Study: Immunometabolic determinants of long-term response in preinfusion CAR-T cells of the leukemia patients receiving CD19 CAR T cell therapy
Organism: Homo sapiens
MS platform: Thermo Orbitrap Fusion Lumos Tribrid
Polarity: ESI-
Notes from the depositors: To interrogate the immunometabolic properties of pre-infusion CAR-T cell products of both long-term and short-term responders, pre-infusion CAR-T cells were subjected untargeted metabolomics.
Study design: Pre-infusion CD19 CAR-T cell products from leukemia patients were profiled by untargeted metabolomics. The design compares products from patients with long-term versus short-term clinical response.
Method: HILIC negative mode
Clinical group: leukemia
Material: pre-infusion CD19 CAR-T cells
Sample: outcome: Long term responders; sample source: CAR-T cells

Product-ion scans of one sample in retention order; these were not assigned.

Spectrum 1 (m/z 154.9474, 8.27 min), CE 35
{"masses": [59.014, 154.947],
 "heights": [999, 242]}

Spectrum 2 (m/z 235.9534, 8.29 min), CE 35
{"masses": [61.988, 217.910],
 "heights": [999, 79]}

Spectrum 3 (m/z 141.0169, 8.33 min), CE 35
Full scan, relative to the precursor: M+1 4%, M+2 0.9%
{"masses": [59.014],
 "heights": [999]}

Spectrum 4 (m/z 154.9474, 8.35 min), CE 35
{"masses": [59.014, 154.947],
 "heights": [999, 283]}

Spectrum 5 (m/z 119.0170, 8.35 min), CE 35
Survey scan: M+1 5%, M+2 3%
{"masses": [59.014],
 "heights": [999]}

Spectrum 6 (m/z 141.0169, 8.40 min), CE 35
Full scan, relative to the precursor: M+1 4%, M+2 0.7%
{"masses": [59.014],
 "heights": [999]}

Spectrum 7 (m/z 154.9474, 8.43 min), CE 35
{"masses": [59.014, 154.947],
 "heights": [999, 275]}

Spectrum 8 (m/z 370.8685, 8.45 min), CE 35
{"masses": [76.970, 232.924, 244.910, 274.880, 288.898, 292.891, 334.846, 352.857, 370.868],
 "heights": [8, 8, 6, 118, 13, 59, 6, 147, 999]}

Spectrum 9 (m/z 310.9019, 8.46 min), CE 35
{"masses": [214.914, 232.924, 274.880, 292.891],
 "heights": [44, 92, 999, 369]}

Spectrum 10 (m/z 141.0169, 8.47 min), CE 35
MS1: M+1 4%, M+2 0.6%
{"masses": [59.014],
 "heights": [999]}

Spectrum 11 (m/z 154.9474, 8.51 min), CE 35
{"masses": [59.014, 154.947],
 "heights": [999, 148]}

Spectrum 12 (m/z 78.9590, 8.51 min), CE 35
{"masses": [50.714, 50.715, 52.153, 52.977, 53.881, 54.189, 62.964, 71.807, 78.959],
 "heights": [22, 19, 17, 18, 16, 20, 44, 20, 999]}

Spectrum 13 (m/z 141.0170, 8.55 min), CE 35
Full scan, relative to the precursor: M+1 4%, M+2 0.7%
{"masses": [59.014],
 "heights": [999]}

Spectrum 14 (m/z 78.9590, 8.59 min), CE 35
{"masses": [50.715, 62.964, 67.042, 78.959],
 "heights": [19, 36, 10, 999]}

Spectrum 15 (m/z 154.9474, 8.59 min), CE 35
{"masses": [59.014, 154.947],
 "heights": [999, 129]}

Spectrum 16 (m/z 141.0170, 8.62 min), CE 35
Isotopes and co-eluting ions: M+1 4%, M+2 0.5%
{"masses": [59.014],
 "heights": [999]}

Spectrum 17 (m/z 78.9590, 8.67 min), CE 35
{"masses": [50.715, 62.058, 62.964, 67.174, 70.921, 78.959],
 "heights": [14, 14, 30, 13, 13, 999]}

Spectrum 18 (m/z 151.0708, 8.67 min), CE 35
{"masses": [59.014, 78.959, 86.051, 88.067, 106.077, 107.050, 109.040, 151.071],
 "heights": [46, 56, 322, 999, 936, 54, 40, 398]}

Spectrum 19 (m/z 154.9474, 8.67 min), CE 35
{"masses": [59.014, 154.947],
 "heights": [999, 172]}

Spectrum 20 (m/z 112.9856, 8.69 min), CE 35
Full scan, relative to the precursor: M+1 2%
{"masses": [68.996],
 "heights": [999]}

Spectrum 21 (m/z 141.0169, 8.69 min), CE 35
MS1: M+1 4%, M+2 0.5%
{"masses": [59.014],
 "heights": [999]}

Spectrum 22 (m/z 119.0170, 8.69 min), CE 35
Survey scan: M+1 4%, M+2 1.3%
{"masses": [59.014],
 "heights": [999]}

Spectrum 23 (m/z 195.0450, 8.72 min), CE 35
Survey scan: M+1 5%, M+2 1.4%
{"masses": [60.053, 61.059, 75.008, 78.959, 87.042, 88.015, 88.048, 89.021, 89.054, 90.027, 112.014, 113.021, 114.027, 132.038, 195.044],
 "heights": [100, 84, 66, 47, 102, 284, 317, 617, 137, 108, 369, 999, 678, 78, 201]}

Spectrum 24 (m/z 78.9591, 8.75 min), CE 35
{"masses": [62.964, 78.959],
 "heights": [44, 999]}

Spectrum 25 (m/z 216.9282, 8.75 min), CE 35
{"masses": [78.959, 96.969, 198.918],
 "heights": [851, 999, 60]}

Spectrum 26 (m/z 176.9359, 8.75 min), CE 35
{"masses": [78.959, 158.925, 176.935],
 "heights": [999, 168, 97]}

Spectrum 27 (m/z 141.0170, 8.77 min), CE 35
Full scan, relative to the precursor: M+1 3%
{"masses": [59.014],
 "heights": [999]}

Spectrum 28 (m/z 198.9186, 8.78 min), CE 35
{"masses": [78.959],
 "heights": [999]}

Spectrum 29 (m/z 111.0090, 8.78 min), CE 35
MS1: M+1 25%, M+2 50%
{"masses": [55.019, 67.019, 67.030, 83.025, 111.008],
 "heights": [88, 620, 80, 83, 999]}

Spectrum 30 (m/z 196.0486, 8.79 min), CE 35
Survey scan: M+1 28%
{"masses": [61.056, 78.959, 79.963, 80.965, 88.015, 88.048, 89.018, 89.021, 89.051, 89.054, 90.024, 90.058, 96.969, 97.974, 98.974, 112.015, 113.018, 113.022, 114.024, 115.031, 133.041, 196.048],
 "heights": [74, 999, 226, 123, 140, 77, 142, 360, 230, 57, 373, 87, 661, 373, 61, 81, 251, 91, 698, 586, 57, 168]}

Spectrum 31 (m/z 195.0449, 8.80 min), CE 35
{"masses": [158.925, 176.936, 195.045],
 "heights": [217, 999, 345]}

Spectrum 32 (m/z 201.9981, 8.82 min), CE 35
{"masses": [59.014, 78.959, 96.902, 156.991],
 "heights": [821, 999, 616, 735]}

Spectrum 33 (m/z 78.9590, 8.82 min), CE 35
{"masses": [62.964, 78.959],
 "heights": [39, 999]}

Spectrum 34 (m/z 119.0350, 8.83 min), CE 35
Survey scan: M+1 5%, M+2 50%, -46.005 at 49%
{"masses": [59.014],
 "heights": [999]}

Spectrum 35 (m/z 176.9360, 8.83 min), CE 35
{"masses": [78.959, 158.925, 176.936],
 "heights": [999, 163, 93]}

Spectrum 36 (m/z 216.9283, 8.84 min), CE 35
{"masses": [78.959, 96.969, 198.918],
 "heights": [903, 999, 57]}

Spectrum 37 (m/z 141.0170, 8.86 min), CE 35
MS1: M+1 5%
{"masses": [59.014],
 "heights": [999]}

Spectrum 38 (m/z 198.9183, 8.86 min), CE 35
{"masses": [78.959],
 "heights": [999]}

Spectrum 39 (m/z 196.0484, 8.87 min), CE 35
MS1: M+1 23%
{"masses": [61.057, 61.059, 78.959, 79.963, 87.042, 88.015, 88.048, 89.018, 89.021, 89.052, 90.024, 90.027, 90.058, 96.969, 97.974, 98.974, 112.015, 113.018, 113.022, 114.024, 115.031, 196.048],
 "heights": [77, 84, 834, 150, 71, 217, 160, 225, 413, 271, 494, 71, 178, 461, 292, 92, 119, 438, 129, 999, 742, 311]}

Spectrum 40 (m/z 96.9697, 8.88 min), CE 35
{"masses": [78.959, 96.969],
 "heights": [999, 82]}

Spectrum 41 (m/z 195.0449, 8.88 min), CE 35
{"masses": [158.925, 176.936, 195.045],
 "heights": [257, 999, 786]}

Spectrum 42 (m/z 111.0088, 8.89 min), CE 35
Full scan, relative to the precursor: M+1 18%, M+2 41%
{"masses": [68.995],
 "heights": [999]}

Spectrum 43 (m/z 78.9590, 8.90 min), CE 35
{"masses": [62.964, 78.959],
 "heights": [36, 999]}

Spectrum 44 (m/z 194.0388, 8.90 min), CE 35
{"masses": [78.959, 88.015, 89.021, 96.969, 112.015, 113.021, 176.936],
 "heights": [718, 51, 57, 999, 92, 130, 49]}

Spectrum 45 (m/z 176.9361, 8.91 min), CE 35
{"masses": [78.959, 158.925, 176.936],
 "heights": [999, 151, 86]}

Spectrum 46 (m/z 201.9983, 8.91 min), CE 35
{"masses": [56.478, 59.014, 64.847, 73.102, 74.361, 78.959, 89.733, 178.289],
 "heights": [574, 953, 551, 723, 746, 999, 606, 768]}

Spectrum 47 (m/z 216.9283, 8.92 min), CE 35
{"masses": [78.959, 96.969, 198.917],
 "heights": [937, 999, 52]}

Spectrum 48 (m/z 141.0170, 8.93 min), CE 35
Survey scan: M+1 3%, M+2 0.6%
{"masses": [59.013],
 "heights": [999]}

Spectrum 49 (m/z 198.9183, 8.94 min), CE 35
{"masses": [78.959],
 "heights": [999]}

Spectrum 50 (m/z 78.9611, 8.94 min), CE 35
{"masses": [62.964, 78.959],
 "heights": [43, 999]}

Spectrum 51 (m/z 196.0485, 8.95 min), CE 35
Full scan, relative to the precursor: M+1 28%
{"masses": [60.053, 78.959, 79.963, 88.015, 88.045, 88.048, 89.018, 89.021, 89.051, 89.054, 90.024, 90.027, 90.058, 91.031, 96.969, 97.974, 112.015, 113.018, 113.021, 114.024, 115.031, 196.048],
 "heights": [68, 296, 53, 194, 47, 136, 168, 391, 224, 65, 356, 65, 116, 94, 178, 102, 113, 308, 99, 999, 657, 217]}

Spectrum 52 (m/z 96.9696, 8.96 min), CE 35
{"masses": [78.959, 96.969],
 "heights": [999, 85]}

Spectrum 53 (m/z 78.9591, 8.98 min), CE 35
{"masses": [62.964, 78.959],
 "heights": [47, 999]}

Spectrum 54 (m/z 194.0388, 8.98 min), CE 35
{"masses": [78.959, 87.042, 88.015, 88.048, 89.021, 96.969, 112.015, 113.021, 114.027, 134.047, 158.925, 176.935, 194.038],
 "heights": [701, 63, 141, 50, 97, 999, 177, 244, 44, 46, 40, 45, 48]}

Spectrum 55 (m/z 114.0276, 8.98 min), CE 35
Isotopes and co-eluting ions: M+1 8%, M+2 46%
{"masses": [67.019, 68.014, 68.025, 68.995, 69.999, 71.014, 72.009, 114.027],
 "heights": [254, 135, 165, 436, 369, 131, 521, 999]}

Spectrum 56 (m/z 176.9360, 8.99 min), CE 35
{"masses": [78.959, 158.925, 176.935],
 "heights": [999, 160, 95]}

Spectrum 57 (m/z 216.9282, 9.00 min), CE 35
{"masses": [59.014, 78.959, 96.969, 198.918],
 "heights": [62, 900, 999, 52]}

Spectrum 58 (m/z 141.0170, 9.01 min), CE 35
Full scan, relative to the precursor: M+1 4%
{"masses": [59.014],
 "heights": [999]}

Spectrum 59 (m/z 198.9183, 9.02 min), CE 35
{"masses": [78.959],
 "heights": [999]}

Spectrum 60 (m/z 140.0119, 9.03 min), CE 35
{"masses": [78.959],
 "heights": [999]}
